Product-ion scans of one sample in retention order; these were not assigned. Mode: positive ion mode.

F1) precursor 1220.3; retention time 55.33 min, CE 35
Vs (> 50 %)	1185.3
S (15–50 %)	429.2,503.8,901.8,944.1,1090.1,1175.6
M (4–15 %)	370.9,446.3,503.0,657.5,703.8,706.6,773.4,791.6,801.4,857.8,890.0,941.6,942.8,965.8,1005.7,1059.3,1091.0,1162.1,1166.1,1167.9,1186.2

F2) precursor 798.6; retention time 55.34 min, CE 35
Vs (> 50 %)	519.4,619.4
S (15–50 %)	335.4,341.4,520.4,601.6
M (4–15 %)	521.4,763.5
W (≤ 4 %)	261.3,779.4,781.4

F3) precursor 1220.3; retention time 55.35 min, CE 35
Vs (> 50 %)	429.0,1185.6
S (15–50 %)	355.3,433.9,445.1,502.9,537.5,599.4,715.8,740.7,752.4,791.6,820.6,878.1,901.9,903.3,904.9,943.5,949.5,1059.8,1109.5,1137.1,1147.4,1148.8,1161.8,1169.2,1189.5,1204.5

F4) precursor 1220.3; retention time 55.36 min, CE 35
Vs (> 50 %)	1184.4
S (15–50 %)	371.5,712.8,858.1,910.4,940.3,942.9,1005.8,1007.5,1090.0,1168.2,1182.1
M (4–15 %)	355.3,428.8,502.8,705.7,725.6,770.6,778.7,852.0,871.2,997.9,1006.5,1026.2,1106.7,1120.9,1174.1,1185.5

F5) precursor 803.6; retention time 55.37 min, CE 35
Vs (> 50 %)	519.4
S (15–50 %)	525.4

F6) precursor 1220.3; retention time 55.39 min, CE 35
Vs (> 50 %)	1185.4
S (15–50 %)	429.2,429.9,940.3,943.7,1169.3,1171.6,1175.7
M (4–15 %)	371.0,425.4,503.0,741.0,769.9,773.7,819.6,858.6,860.7,941.7,956.1,975.6,983.7,985.1,990.2,1106.4,1107.1,1177.8,1178.6,1183.2

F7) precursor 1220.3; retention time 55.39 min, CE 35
Vs (> 50 %)	940.5,943.8,1007.7,1168.7,1174.6
S (15–50 %)	429.4,592.1,622.0,703.1,725.6,746.0,772.3,942.7,978.4,987.6,1006.8,1044.4,1072.7,1090.0,1092.9,1134.0,1135.4,1159.6,1176.0,1184.3,1184.9,1198.9,1201.7

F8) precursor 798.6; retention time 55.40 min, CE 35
Vs (> 50 %)	519.4,520.4
M (4–15 %)	521.5
W (≤ 4 %)	518.7,780.5

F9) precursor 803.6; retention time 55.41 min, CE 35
Vs (> 50 %)	519.3
S (15–50 %)	525.5

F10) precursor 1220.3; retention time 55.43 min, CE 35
Vs (> 50 %)	502.9,1185.8
S (15–50 %)	355.1,356.1,428.9,430.2,503.5,667.0,782.2,813.1,884.0,885.7,895.9,911.9,940.6,941.5,943.6,977.6,1007.0,1090.2,1137.0,1162.1,1184.2,1184.9,1204.8
M (4–15 %)	347.1,1007.7,1048.4

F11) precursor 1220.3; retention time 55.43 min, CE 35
Vs (> 50 %)	941.1,942.8,1006.5,1184.6
S (15–50 %)	429.2,681.7,692.6,705.5,706.7,723.5,765.8,772.9,797.6,833.7,843.4,866.1,940.1,941.9,990.0,1001.2,1022.4,1072.8,1089.8,1106.6,1135.8,1174.6,1199.3,1203.5

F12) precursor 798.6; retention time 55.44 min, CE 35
Vs (> 50 %)	519.4,520.4
W (≤ 4 %)	521.5

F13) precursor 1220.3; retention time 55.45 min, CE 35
Vs (> 50 %)	858.7,942.6,1005.4,1071.8
S (15–50 %)	464.2,635.4,688.8,705.4,706.5,775.6,853.4,857.8,934.7,941.9,964.8,981.8,1006.5,1013.7,1047.9,1063.2,1072.8,1073.7,1089.6,1105.8,1173.7,1174.6,1191.7,1201.5

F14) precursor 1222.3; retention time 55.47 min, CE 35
Vs (> 50 %)	429.1,1185.2,1186.1,1203.7,1222.1
S (15–50 %)	356.1,401.5,430.2,503.8,520.0,731.0,741.6,857.0,861.5,862.6,872.5,943.5,969.7,988.2,989.9,1006.9,1007.6,1061.9,1090.0,1137.4,1161.8,1162.9,1202.1

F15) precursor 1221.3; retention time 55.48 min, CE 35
Vs (> 50 %)	772.0,942.9,1184.0
S (15–50 %)	878.3,929.1,940.0,940.7,941.7,989.2,990.1,1006.4,1008.4,1021.6,1072.6,1135.7,1147.1,1149.8,1174.5,1177.0,1184.8
M (4–15 %)	448.4,623.7,890.7,1073.4,1089.9,1136.9,1159.6,1202.6

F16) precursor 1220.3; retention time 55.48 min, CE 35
Vs (> 50 %)	941.6
S (15–50 %)	383.5,705.5,706.7,857.4,858.5,939.5,942.6,1005.4,1006.5,1105.5
M (4–15 %)	363.0,379.4,623.6,685.5,715.8,733.4,756.6,805.8,869.2,957.5,1002.4,1037.8,1134.2,1135.2,1160.1,1201.8,1203.0

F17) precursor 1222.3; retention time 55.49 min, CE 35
Vs (> 50 %)	429.1,1186.7
S (15–50 %)	355.2,357.3,630.9,756.7,773.4,833.8,872.5,913.5,997.9,1137.9,1205.8
M (4–15 %)	424.4,431.1,478.0,505.2,518.8,709.2,739.8,940.0,944.6,962.9,1039.9,1091.0,1118.3,1139.1,1185.1

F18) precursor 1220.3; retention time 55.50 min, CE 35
Vs (> 50 %)	429.0,503.0,1184.5,1185.6
S (15–50 %)	355.2,430.1,445.0,504.0,1186.6
M (4–15 %)	341.2,356.2,371.0,431.1,446.0,518.9,576.8,650.8,724.3,1168.3,1183.6
W (≤ 4 %)	415.1,504.9,577.9,725.5,945.9,962.5,1167.2,1169.4

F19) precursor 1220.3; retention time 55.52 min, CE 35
Vs (> 50 %)	1184.5
S (15–50 %)	355.3,429.2,942.5,1006.5,1007.6
M (4–15 %)	383.4,449.3,598.2,772.8,825.0,833.6,878.0,893.5,904.5,913.8,923.8,940.4,941.3,973.8,1010.2,1064.6,1078.1,1106.8,1167.9,1174.7,1177.0,1204.0

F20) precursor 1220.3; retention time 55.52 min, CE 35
Vs (> 50 %)	941.7,942.7,1005.3,1174.4
S (15–50 %)	519.5,551.3,587.8,596.5,705.5,706.4,769.5,798.7,836.9,865.7,937.7,939.7,973.6,992.1,1031.7,1035.3,1057.7,1071.6,1074.6,1092.0,1161.7,1187.8,1202.9,1220.0

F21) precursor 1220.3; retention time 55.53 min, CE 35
Vs (> 50 %)	503.7,1186.2
S (15–50 %)	741.6,801.6,842.8,850.6,944.7,945.9,980.6,1001.2,1024.1,1161.7,1205.2
M (4–15 %)	402.3,502.6,538.3,662.3,716.2,726.3,767.2,799.1,971.9,1009.1,1034.6,1057.2,1076.5,1088.8,1187.1

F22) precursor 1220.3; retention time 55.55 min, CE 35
Vs (> 50 %)	429.0,502.9,1184.5,1185.6
S (15–50 %)	355.1,430.1,504.0
M (4–15 %)	341.1,356.2,371.0,445.1,518.8,576.6,724.5,946.5,962.7,1168.0,1183.5,1186.6
W (≤ 4 %)	415.2,431.2,446.1,504.8,651.0,725.4,814.5,1168.8,1169.5

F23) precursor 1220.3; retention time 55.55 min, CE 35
Vs (> 50 %)	1184.0,1184.6
S (15–50 %)	355.3,428.9,942.5,943.7,1130.4,1176.7,1203.6
M (4–15 %)	371.4,445.0,503.1,666.6,669.5,859.8,868.2,877.9,889.7,923.9,939.6,980.0,990.1,1006.3,1007.7,1147.9,1161.1,1182.8,1185.9

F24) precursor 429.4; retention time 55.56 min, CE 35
Vs (> 50 %)	165.1
S (15–50 %)	163.2,205.2,411.5
M (4–15 %)	137.0,149.1,175.1,177.2,191.2,201.2,219.3,317.4,341.2,359.3,401.5
W (≤ 4 %)	179.2,187.2,189.2,203.2,215.3,233.1,247.2,275.3,289.4,303.3,331.4,373.5

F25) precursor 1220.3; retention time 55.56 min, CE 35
Vs (> 50 %)	941.5,1005.3
S (15–50 %)	537.2,705.2,853.5,870.7,939.6,940.4,1071.5,1173.8
M (4–15 %)	489.3,523.0,607.4,615.8,637.5,681.6,750.9,771.8,942.9,1047.7,1088.9,1103.8,1113.8,1131.1,1174.7,1185.0,1201.4,1202.5

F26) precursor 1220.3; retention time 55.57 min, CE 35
Vs (> 50 %)	944.6,1065.2,1186.5,1190.8
S (15–50 %)	373.1,446.2,664.7,782.8,800.8,820.1,828.9,874.7,943.7,947.0,964.5,984.8,1020.7,1094.3,1112.8,1121.5,1161.9,1187.3,1204.0
M (4–15 %)	427.5,492.5,563.9,810.5,1179.0

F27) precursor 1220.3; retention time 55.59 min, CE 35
Vs (> 50 %)	429.0,1184.6
S (15–50 %)	355.2,503.0,1185.6
M (4–15 %)	341.1,356.2,370.9,430.1,445.1,504.1,576.8,650.6,962.7,1183.7
W (≤ 4 %)	415.1,518.8,724.5,740.7,945.9,1167.9,1169.2,1182.8

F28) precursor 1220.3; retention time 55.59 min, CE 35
Vs (> 50 %)	1185.4
S (15–50 %)	429.1,430.2,943.8,1169.2
M (4–15 %)	341.3,355.3,356.3,445.2,446.1,503.5,576.4,778.5,781.7,799.6,800.8,815.9,877.9,941.8,965.9,1006.4,1007.6,1046.1,1090.4,1136.2,1147.6,1163.9,1175.7

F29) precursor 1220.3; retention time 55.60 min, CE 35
Vs (> 50 %)	941.7
S (15–50 %)	627.6,665.5,816.0,840.5,940.3,942.5,956.9,1005.7,1006.4,1059.3,1071.9,1105.2,1174.5
M (4–15 %)	607.8,705.5,717.9,846.2,858.1,886.0,929.7,939.5,974.2,1072.6,1105.8,1134.4,1156.4,1173.4

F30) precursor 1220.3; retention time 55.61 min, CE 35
Vs (> 50 %)	903.2,944.7
S (15–50 %)	399.2,463.6,552.0,595.9,613.4,675.0,741.0,780.7,799.2,831.6,836.9,843.6,875.8,942.8,943.5,955.0,1037.0,1045.8,1115.6,1137.7,1176.6,1186.9
M (4–15 %)	429.0,445.0,587.2,707.6

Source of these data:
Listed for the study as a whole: Medicago truncatula, blank sample
Acquired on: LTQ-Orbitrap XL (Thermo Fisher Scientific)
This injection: tissue: shoot; treatment: 34S-labeled; organism: Medicago truncatula
Data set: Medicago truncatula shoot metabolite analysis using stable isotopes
